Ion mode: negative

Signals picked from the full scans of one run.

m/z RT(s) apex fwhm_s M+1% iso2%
416.751 19 1.5e1 10 - -
239.860 19 1.3e1 15 - -
510.604 20 2.1e1 6 - -
439.679 20 1.6e1 7 - -
245.813 20 1.1e1 11 - -
246.851 21 2.4e1 9 - -
511.600 21 1.8e1 11 - -
436.654 22 1.9e1 17 - -
360.704 23 3.0e1 12 - -
368.726 23 2.4e1 10 - -
217.820 23 2.3e1 8 - -
616.627 23 1.6e1 9 - -
533.670 24 2.4e1 16 - -
584.591 24 1.5e1 6 - -
190.878 26 2.3e1 11 - -
322.748 26 2.2e1 15 - -
342.844 26 1.8e1 14 - -
438.658 26 1.8e1 15 - -
532.721 26 1.5e1 7 - -
401.781 26 1.2e1 8 - -
218.822 27 2.4e1 14 - -
202.884 27 2.3e1 31 - -
291.761 27 1.8e1 6 - -
408.696 27 1.4e1 7 - -
813.482 27 8.1e0 8 - -
246.848 28 2.5e1 8 - -
445.662 28 2.2e1 11 - -
357.710 28 2.0e1 15 - -
101.963 28 1.2e1 10 - -
188.883 29 1.6e1 9 - -
174.887 29 1.3e1 19 - -
451.654 30 2.4e1 13 - -
535.667 30 1.7e1 12 - -
503.716 30 1.4e1 6 - -
583.568 31 2.1e1 8 - -
406.704 31 2.0e1 7 - -
399.704 31 1.6e1 9 - -
361.709 32 3.0e1 7 - -
184.880 32 1.8e1 10 - -
145.892 32 1.5e1 10 - -
274.792 32 1.4e1 8 - -
754.438 32 1.0e1 8 - -
446.674 33 3.0e1 7 - -
312.772 33 2.5e1 11 - -
449.661 33 2.4e1 13 - -
236.860 33 1.8e1 6 - -
272.790 33 1.2e1 8 - -
383.695 33 1.0e1 11 - -
416.674 33 9.6e0 9 - -
247.932 34 2.6e1 10 - -
441.664 34 1.9e1 8 - -
393.692 34 1.1e1 10 - -
220.820 35 2.5e1 19 - -
242.850 35 2.1e1 12 - -
166.881 35 2.0e1 12 - -
142.893 35 2.0e1 12 - -
240.856 36 3.2e1 12 - -
146.889 36 2.7e1 8 - -
527.705 36 1.6e1 11 - -
163.885 37 2.0e1 29 - -
392.814 38 2.6e1 14 - -
418.764 38 2.3e1 7 - -
214.820 39 1.6e1 16 - -
217.820 39 1.5e1 9 - -
112.984 57 3.6e1 11 - -
257.889 60 3.1e1 8 - -
247.934 61 2.3e1 9 - -
243.845 61 2.3e1 8 - -
242.849 62 3.2e1 12 - -
246.851 62 3.2e1 8 - -
259.886 62 2.7e1 8 - -
245.848 63 1.8e1 11 - -
448.812 64 3.4e1 11 - -
556.928 64 3.4e1 13 - -
243.850 64 2.7e1 10 - -
592.015 64 2.5e1 5 - -
491.819 65 3.4e1 8 - -
733.864 65 2.7e1 7 - -
143.892 65 2.5e1 18 - -
486.803 65 2.5e1 7 - -
647.950 65 2.0e1 6 - -
421.002 66 3.5e1 6 - -
144.891 66 2.9e1 8 - -
577.892 66 2.3e1 8 - -
620.946 67 2.5e1 9 - -
137.005 68 2.3e1 8 - -
636.821 69 2.4e1 5 - -
641.843 70 3.0e1 8 - -
495.940 70 1.9e1 6 - -
142.994 72 2.5e1 5 - -
307.772 74 3.6e1 11 - -
112.981 74 1.9e1 7 - -
300.776 76 3.4e1 14 - -
247.930 76 2.8e1 11 - -
303.773 78 3.5e1 17 - -
472.777 78 2.8e1 5 - -
244.848 78 2.6e1 14 - -
290.970 79 2.9e1 4 - -
296.778 79 1.5e1 8 - -
166.886 80 2.9e1 14 - -
190.882 81 1.7e1 6 - -
310.773 82 2.2e1 17 - -
144.889 83 2.5e1 12 - -
547.804 84 3.0e1 6 - -
419.895 85 3.0e1 7 - -
242.852 89 3.4e1 8 - -
542.748 89 3.2e1 5 - -
642.858 91 3.2e1 3 - -
143.890 93 2.1e1 13 - -
246.845 94 3.5e1 10 - -
248.841 94 2.1e1 5 - -
401.784 95 1.9e1 4 - -
570.714 95 1.7e1 10 - -
163.884 95 1.7e1 7 - -
239.866 96 3.3e1 8 - -
244.848 96 3.0e1 11 - -
575.693 96 2.7e1 7 - -
446.816 96 2.3e1 8 - -
578.849 97 3.2e1 5 - -
721.757 97 2.5e1 4 - -
169.908 97 2.3e1 8 - -
325.925 98 2.9e1 5 - -
390.831 98 2.3e1 8 - -
564.735 98 2.1e1 7 - -
312.804 99 3.4e1 6 - -
396.824 99 2.1e1 13 - -
476.689 100 2.3e1 10 - -
448.655 100 2.0e1 15 - -
394.815 101 3.0e1 16 - -
298.777 102 2.7e1 11 - -
247.929 102 2.6e1 32 - -
234.863 103 1.5e1 5 - -
452.650 103 1.4e1 6 - -
310.773 104 3.6e1 16 - -
148.896 104 1.4e1 9 - -
142.890 105 1.9e1 11 - -
186.878 107 1.3e1 14 - -
220.823 108 1.9e1 8 - -
367.713 108 1.8e1 7 - -
299.775 109 2.8e1 6 - -
306.067 109 2.6e1 7 - -
101.963 109 1.4e1 12 - -
451.665 109 1.3e1 6 - -
238.859 110 1.8e1 10 - -
480.718 111 2.1e1 6 - -
234.868 112 1.9e1 9 - -
377.695 112 1.0e1 6 - -
240.853 114 3.0e1 6 - -
143.890 114 2.4e1 7 - -
533.693 114 2.0e1 8 - -
166.887 114 2.0e1 9 - -
299.775 115 2.5e1 13 - -
243.840 115 2.5e1 4 - -
140.895 115 2.1e1 34 - -
130.082 116 2.3e1 6 - -
270.855 116 2.0e1 9 - -
542.717 116 1.5e1 11 - -
163.883 117 2.5e1 29 - -
454.670 118 2.7e1 7 - -
667.028 119 1.9e1 6 - -
401.800 119 1.6e1 7 - -
143.894 120 2.8e1 21 - -
367.723 120 2.7e1 11 - -
142.890 120 2.4e1 14 - -
148.896 121 1.7e1 7 - -
312.775 121 1.5e1 7 - -
166.881 121 1.5e1 10 - -
192.882 121 1.3e1 13 - -
145.890 123 2.2e1 14 - -
394.815 123 1.9e1 7 - -
216.818 123 1.4e1 12 - -
539.707 123 1.4e1 14 - -
336.770 123 1.2e1 7 - -
363.694 124 2.5e1 6 - -
429.793 124 2.3e1 17 - -
148.892 124 1.7e1 10 - -
344.842 126 2.3e1 9 - -
102.937 126 1.7e1 11 - -
220.825 127 2.7e1 9 - -
359.707 127 2.2e1 11 - -
401.789 127 1.3e1 9 - -
548.575 127 8.1e0 10 - -
296.781 128 2.5e1 26 - -
390.807 128 2.0e1 6 - -
145.895 128 1.7e1 9 - -
240.859 129 3.2e1 6 - -
392.815 129 2.3e1 14 - -
218.824 129 1.7e1 7 - -
242.857 130 2.3e1 7 - -
202.887 130 2.1e1 6 - -
322.746 130 2.0e1 4 - -
410.742 130 1.5e1 7 - -
559.628 130 1.3e1 9 - -
222.822 130 1.1e1 11 - -
246.929 131 3.5e1 16 - -
446.673 131 2.5e1 17 - -
450.673 131 2.1e1 7 - -
505.606 132 2.1e1 7 - -
102.927 132 1.2e1 14 - -
146.895 133 3.3e1 9 - -
531.696 133 2.0e1 8 - -
594.557 133 1.4e1 7 - -
360.703 134 2.8e1 6 - -
602.596 134 1.2e1 8 - -
447.667 135 2.2e1 9 - -
450.663 136 2.2e1 11 - -
367.713 136 2.2e1 9 - -
593.558 136 1.4e1 10 - -
529.707 137 2.3e1 11 - -
145.890 137 1.5e1 7 - -
140.892 138 2.1e1 47 - -
274.796 138 1.6e1 6 - -
340.845 139 2.2e1 22 - -
101.963 139 1.1e1 10 - -
299.780 140 3.4e1 24 - -
429.792 140 2.2e1 9 - -
187.882 140 1.9e1 13 - -
140.895 141 2.2e1 11 - -
445.670 141 1.9e1 14 - -
513.600 142 9.5e0 8 - -
360.709 143 2.3e1 11 - -
244.846 144 2.7e1 15 - -
496.717 144 2.1e1 12 - -
247.928 144 2.0e1 18 - -
192.879 144 1.2e1 7 - -
451.751 145 1.3e1 11 - -
418.776 146 1.8e1 8 - -
217.819 146 1.6e1 12 - -
378.686 147 1.5e1 12 - -
452.758 147 8.1e0 5 - -
220.819 148 2.4e1 13 - -
219.822 148 1.5e1 12 - -
240.857 149 3.4e1 13 - -
144.890 149 2.7e1 79 - -
242.856 149 2.5e1 9 - -
142.891 149 2.0e1 29 - -
218.818 149 1.8e1 11 - -
184.885 150 1.9e1 7 - -
641.565 150 1.2e1 6 - -
146.894 151 3.4e1 12 - -
166.885 151 2.2e1 11 - -
441.655 152 1.0e1 6 - -
366.714 153 3.2e1 10 - -
440.666 153 1.8e1 8 - -
396.803 153 1.7e1 13 - -
362.718 154 3.4e1 9 - -
298.780 155 2.9e1 17 - -
217.818 155 1.7e1 9 - -
401.792 155 1.7e1 10 - -
379.690 155 1.1e1 9 - -
202.886 156 2.3e1 13 - -
216.820 156 1.4e1 16 - -
294.796 156 1.3e1 10 - -
190.876 157 2.0e1 8 - -
344.842 158 2.2e1 6 - -
145.894 158 1.7e1 31 - -
515.610 158 1.4e1 7 - -
642.634 158 1.3e1 8 - -
601.570 158 1.0e1 7 - -
628.635 158 1.0e1 8 - -
256.818 160 1.6e1 8 - -
643.564 160 1.4e1 8 - -
310.773 161 3.6e1 22 - -
238.860 161 2.1e1 5 - -
166.883 161 1.6e1 6 - -
291.754 161 9.7e0 8 - -
359.710 162 2.3e1 28 - -
340.844 162 2.2e1 20 - -
540.699 162 1.6e1 11 - -
448.646 162 1.5e1 10 - -
631.547 162 1.3e1 8 - -
529.672 163 2.6e1 11 - -
218.819 164 2.4e1 8 - -
270.857 165 2.0e1 24 - -
496.723 165 1.6e1 4 - -
644.608 165 1.4e1 7 - -
361.702 166 3.2e1 7 - -
310.778 167 3.4e1 9 - -
444.670 167 2.8e1 10 - -
190.882 167 2.7e1 19 - -
238.856 167 2.4e1 5 - -
367.713 167 2.4e1 11 - -
163.884 167 1.8e1 13 - -
192.881 167 1.1e1 9 - -
101.962 168 1.1e1 18 - -
240.858 170 3.1e1 5 - -
137.002 170 3.0e1 42 - -
296.785 170 2.2e1 14 - -
542.714 170 1.5e1 10 - -
451.661 171 2.5e1 7 - -
237.862 171 1.1e1 12 - -
364.716 172 3.4e1 8 - -
298.787 172 3.0e1 8 - -
140.894 172 2.3e1 21 - -
222.818 172 1.8e1 8 - -
184.888 173 1.8e1 5 - -
512.604 173 1.6e1 7 - -
296.778 174 2.2e1 7 - -
246.849 176 2.5e1 12 - -
492.723 176 2.1e1 10 - -
250.929 177 3.2e1 7 - -
247.931 177 2.6e1 18 - -
299.777 177 2.6e1 7 - -
188.878 177 2.0e1 17 - -
577.661 177 8.1e0 8 - -
270.854 178 2.0e1 7 - -
166.883 178 1.9e1 10 - -
509.593 178 1.8e1 6 - -
394.805 178 1.3e1 9 - -
391.815 178 1.2e1 10 - -
297.792 179 1.6e1 8 - -
458.783 179 1.0e1 7 - -
158.932 179 9.5e0 6 - -
143.892 180 2.6e1 42 - -
360.703 180 2.4e1 7 - -
239.862 180 1.3e1 8 - -
400.698 180 1.1e1 5 - -
218.820 181 2.1e1 11 - -
142.889 181 1.8e1 9 - -
504.704 181 1.1e1 7 - -
948.962 184 3.6e1 7 - -
301.777 186 3.4e1 10 - -
438.659 190 1.7e1 9 - -
640.852 191 2.4e1 6 - -
270.856 192 2.1e1 11 - -
102.932 192 1.8e1 11 - -
406.716 192 1.3e1 8 - -
450.652 193 1.8e1 5 - -
246.930 194 3.6e1 13 - -
246.846 194 2.0e1 5 - -
309.770 195 2.5e1 8 - -
190.881 195 2.2e1 9 - -
238.856 198 2.0e1 12 - -
166.883 198 1.7e1 5 - -
244.847 201 3.1e1 23 - -
240.853 202 3.2e1 23 - -
140.893 203 1.9e1 35 - -
238.859 204 1.9e1 7 - -
246.925 205 3.1e1 8 - -
270.856 205 2.7e1 4 - -
190.881 205 2.5e1 16 - -
410.744 206 1.3e1 8 - -
298.788 207 2.5e1 7 - -
359.706 207 2.0e1 7 - -
218.821 208 1.8e1 13 - -
163.883 208 1.8e1 9 - -
454.663 208 1.7e1 8 - -
146.893 209 3.6e1 46 - -
250.936 209 3.2e1 10 - -
144.891 209 3.0e1 14 - -
365.710 209 1.9e1 4 - -
214.820 209 1.9e1 9 - -
370.728 209 1.3e1 8 - -
405.703 209 1.0e1 6 - -
450.652 210 1.8e1 7 - -
562.674 210 1.5e1 9 - -
859.103 211 3.2e1 3 - -
101.963 211 1.0e1 6 - -
449.665 212 2.4e1 10 - -
219.821 212 1.7e1 9 - -
237.862 212 1.5e1 11 - -
465.710 212 1.0e1 10 - -
148.898 213 2.3e1 9 - -
404.684 213 2.0e1 8 - -
174.890 213 1.5e1 9 - -
137.004 215 2.5e1 27 - -
340.846 215 1.9e1 6 - -
672.557 215 1.4e1 9 - -
214.825 216 1.0e1 9 - -
298.783 217 3.1e1 10 - -
270.853 217 2.7e1 8 - -
163.887 217 1.2e1 6 - -
202.884 218 2.6e1 7 - -
364.709 219 3.5e1 6 - -
143.893 219 2.9e1 21 - -
216.820 219 1.7e1 10 - -
504.612 219 1.4e1 6 - -
148.896 226 1.4e1 6 - -
143.892 227 2.8e1 34 - -
243.856 227 2.1e1 8 - -
246.924 228 3.3e1 10 - -
142.889 228 1.5e1 7 - -
344.838 230 1.6e1 6 - -
246.848 231 2.7e1 5 - -
220.820 231 2.4e1 6 - -
238.858 232 2.2e1 11 - -
299.775 233 2.6e1 8 - -
163.883 234 2.4e1 19 - -
243.850 234 2.4e1 10 - -
533.724 234 1.5e1 8 - -
248.932 235 3.5e1 16 - -
390.807 235 1.7e1 10 - -
140.896 236 2.8e1 11 - -
309.771 236 2.3e1 11 - -
238.862 236 2.3e1 12 - -
214.822 236 1.4e1 7 - -
163.878 236 1.2e1 9 - -
102.959 236 1.1e1 14 - -
363.701 237 2.8e1 11 - -
448.656 237 2.0e1 14 - -
